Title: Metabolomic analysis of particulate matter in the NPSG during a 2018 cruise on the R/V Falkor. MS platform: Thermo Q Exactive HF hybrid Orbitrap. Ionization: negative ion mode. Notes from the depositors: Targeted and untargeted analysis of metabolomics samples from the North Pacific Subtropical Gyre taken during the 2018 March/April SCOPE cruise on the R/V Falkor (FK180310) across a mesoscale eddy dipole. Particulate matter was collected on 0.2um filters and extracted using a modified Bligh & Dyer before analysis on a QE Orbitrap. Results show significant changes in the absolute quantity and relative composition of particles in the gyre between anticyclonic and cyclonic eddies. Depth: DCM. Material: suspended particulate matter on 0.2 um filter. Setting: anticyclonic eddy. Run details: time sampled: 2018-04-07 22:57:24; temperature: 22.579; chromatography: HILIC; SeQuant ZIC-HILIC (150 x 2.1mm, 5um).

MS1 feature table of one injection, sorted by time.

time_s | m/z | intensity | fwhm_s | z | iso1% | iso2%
1190 | 60.978 | 1.2e5 | 8 | - | - | -
1190 | 219.088 | 1.1e5 | 8 | - | - | -
1190 | 104.024 | 1.0e5 | 16 | - | - | -
1190 | 177.041 | 9.5e4 | 10 | - | - | -
1190 | 362.874 | 8.2e4 | 11 | - | - | -
1191 | 174.067 | 1.5e5 | 10 | - | - | -
1191 | 110.024 | 1.1e5 | 6 | - | - | -
1191 | 228.089 | 1.1e5 | 5 | - | - | -
1191 | 95.979 | 1.0e5 | 15 | - | - | -
1191 | 60.967 | 5.8e5 | 7 | - | - | -
1191 | 91.021 | 2.6e5 | 33 | - | - | -
1191 | 256.911 | 1.8e5 | 8 | - | - | -
1191 | 96.911 | 1.6e5 | 70 | - | - | -
1191 | 239.923 | 1.5e5 | 36 | - | - | -
1191 | 85.028 | 1.3e5 | 41 | - | - | -
1191 | 141.965 | 1.2e5 | 6 | - | - | -
1191 | 119.060 | 1.0e5 | 26 | - | - | -
1192 | 213.073 | 1.0e5 | 10 | - | - | -
1192 | 265.910 | 7.9e4 | 7 | - | - | -
1192 | 94.992 | 7.8e4 | 9 | - | - | -
1193 | 133.984 | 1.2e5 | 21 | - | - | -
1193 | 156.056 | 9.6e4 | 7 | - | - | -
1194 | 61.027 | 3.0e5 | 19 | - | - | -
1194 | 60.979 | 1.2e5 | 11 | - | - | -
1195 | 80.011 | 3.4e5 | 34 | - | - | -
1196 | 418.866 | 1.1e5 | 9 | - | - | -
1197 | 60.967 | 5.4e5 | 15 | - | - | -
1197 | 61.017 | 5.2e5 | 10 | - | - | -
1198 | 201.078 | 1.8e5 | 25 | - | - | -
1200 | 268.918 | 9.5e4 | 8 | - | - | -
1201 | 280.906 | 1.3e5 | 14 | - | - | -
1201 | 117.018 | 9.8e4 | 22 | - | - | -
1201 | 96.976 | 7.5e4 | 6 | - | - | -
1202 | 102.988 | 2.0e5 | 14 | - | - | -
1202 | 61.004 | 1.8e5 | 17 | - | - | -
1202 | 60.979 | 1.8e5 | 7 | - | - | -
1202 | 115.039 | 1.8e5 | 54 | - | - | -
1202 | 289.897 | 1.2e5 | 17 | - | - | -
1202 | 125.899 | 9.9e4 | 12 | - | - | -
1203 | 129.091 | 1.3e5 | 31 | - | - | -
1204 | 353.876 | 1.4e5 | 21 | - | - | -
1204 | 247.912 | 1.3e5 | 7 | - | - | -
1205 | 61.017 | 4.5e5 | 5 | - | - | -
1205 | 162.066 | 4.2e5 | 12 | - | - | -
1205 | 90.009 | 3.6e5 | 9 | - | - | -
1205 | 69.008 | 2.8e5 | 5 | - | - | -
1205 | 67.029 | 2.2e5 | 29 | - | - | -
1205 | 135.030 | 1.5e5 | 25 | - | - | -
1205 | 191.093 | 1.3e5 | 11 | - | - | -
1205 | 104.024 | 1.3e5 | 8 | - | - | -
1205 | 72.008 | 1.2e5 | 16 | - | - | -
1205 | 164.082 | 1.2e5 | 9 | - | - | -
1205 | 339.904 | 1.2e5 | 12 | - | - | -
1205 | 147.030 | 1.1e5 | 8 | - | - | -
1205 | 210.078 | 1.1e5 | 8 | - | - | -
1205 | 174.078 | 1.0e5 | 9 | - | - | -
1206 | 94.963 | 8.0e4 | 9 | - | - | -
1206 | 84.019 | 1.4e5 | 17 | - | - | -
1206 | 395.861 | 8.2e4 | 12 | - | - | -
1207 | 61.009 | 1.7e5 | 41 | - | - | -
1207 | 60.980 | 1.6e5 | 4 | - | - | -
1207 | 342.879 | 9.5e4 | 18 | - | - | -
1208 | 63.999 | 1.2e5 | 8 | - | - | -
1208 | 117.019 | 8.5e4 | 8 | - | - | -
1209 | 175.062 | 5.6e5 | 10 | - | - | -
1209 | 60.869 | 5.0e5 | 11 | - | - | -
1209 | 159.067 | 4.7e5 | 26 | - | - | -
1209 | 147.067 | 3.4e5 | 5 | - | - | -
1209 | 134.071 | 2.0e5 | 8 | - | - | -
1209 | 173.082 | 2.0e5 | 30 | - | - | -
1209 | 94.029 | 1.9e5 | 14 | - | - | -
1209 | 89.013 | 1.9e5 | 10 | - | - | -
1209 | 174.066 | 1.8e5 | 19 | - | - | -
1209 | 292.906 | 1.8e5 | 24 | - | - | -
1209 | 185.082 | 1.7e5 | 4 | - | - | -
1209 | 191.057 | 1.7e5 | 49 | - | - | -
1209 | 228.089 | 1.6e5 | 7 | - | - | -
1209 | 156.056 | 1.3e5 | 17 | - | - | -
1209 | 133.059 | 1.3e5 | 9 | - | - | -
1209 | 151.050 | 1.2e5 | 17 | - | - | -
1209 | 193.073 | 1.2e5 | 13 | - | - | -
1209 | 100.003 | 8.6e4 | 7 | - | - | -
1209 | 108.039 | 7.7e4 | 7 | - | - | -
1210 | 110.035 | 4.1e5 | 17 | - | - | -
1210 | 159.030 | 1.0e5 | 7 | - | - | -
1210 | 119.060 | 9.1e4 | 9 | - | - | -
1210 | 231.088 | 8.2e4 | 8 | - | - | -
1211 | 61.998 | 1.7e5 | 15 | - | - | -
1211 | 407.869 | 1.3e5 | 9 | - | - | -
1211 | 362.875 | 1.0e5 | 5 | - | - | -
1211 | 176.046 | 9.8e4 | 5 | - | - | -
1212 | 259.920 | 1.7e5 | 16 | - | - | -
1214 | 345.888 | 1.2e5 | 13 | - | - | -
1214 | 339.904 | 1.1e5 | 11 | - | - | -
1216 | 60.975 | 1.7e5 | 24 | - | - | -
1216 | 406.859 | 1.4e5 | 4 | - | - | -
1216 | 94.004 | 1.4e5 | 7 | - | - | -
1217 | 179.057 | 1.3e5 | 9 | - | - | -
1217 | 537.821 | 1.2e5 | 5 | - | - | -
1217 | 259.119 | 1.0e5 | 9 | - | - | -
